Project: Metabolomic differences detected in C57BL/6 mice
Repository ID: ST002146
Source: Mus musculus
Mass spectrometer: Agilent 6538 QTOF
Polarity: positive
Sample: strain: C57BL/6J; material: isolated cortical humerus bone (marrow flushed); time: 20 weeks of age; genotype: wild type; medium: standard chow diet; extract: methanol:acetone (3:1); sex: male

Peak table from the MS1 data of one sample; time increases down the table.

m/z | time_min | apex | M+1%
446.658 | 3.59 | 3.2e3 | -
864.301 | 3.59 | 3.0e3 | -
680.488 | 3.59 | 3.0e3 | -
414.705 | 3.59 | 3.0e3 | -
546.596 | 3.59 | 2.9e3 | -
538.568 | 3.59 | 2.9e3 | -
172.847 | 3.59 | 2.9e3 | -
872.332 | 3.59 | 2.9e3 | -
496.587 | 3.59 | 2.9e3 | -
858.352 | 3.59 | 2.9e3 | -
548.598 | 3.59 | 2.8e3 | -
488.636 | 3.59 | 2.8e3 | -
506.611 | 3.59 | 2.7e3 | -
580.550 | 3.59 | 2.6e3 | -
682.485 | 3.59 | 2.6e3 | -
620.532 | 3.59 | 2.5e3 | -
770.397 | 3.59 | 2.4e3 | -
440.622 | 3.59 | 2.4e3 | -
678.493 | 3.59 | 2.4e3 | -
656.480 | 3.59 | 2.4e3 | -
540.563 | 3.59 | 2.3e3 | -
494.581 | 3.59 | 2.3e3 | -
612.502 | 3.59 | 2.3e3 | -
728.415 | 3.59 | 2.2e3 | -
556.536 | 3.59 | 2.2e3 | -
800.395 | 3.59 | 2.1e3 | -
788.368 | 3.59 | 2.1e3 | -
904.283 | 3.59 | 2.0e3 | -
1088.186 | 3.59 | 1.9e3 | -
552.539 | 3.59 | 1.8e3 | -
804.345 | 3.59 | 1.8e3 | -
230.805 | 3.59 | 1.8e3 | -
444.661 | 3.59 | 1.8e3 | -
1108.151 | 3.59 | 1.7e3 | -
610.498 | 3.59 | 1.7e3 | -
1146.153 | 3.59 | 1.7e3 | -
652.485 | 3.59 | 1.7e3 | -
1064.176 | 3.59 | 1.6e3 | -
900.331 | 3.59 | 1.6e3 | -
356.749 | 3.59 | 1.6e3 | -
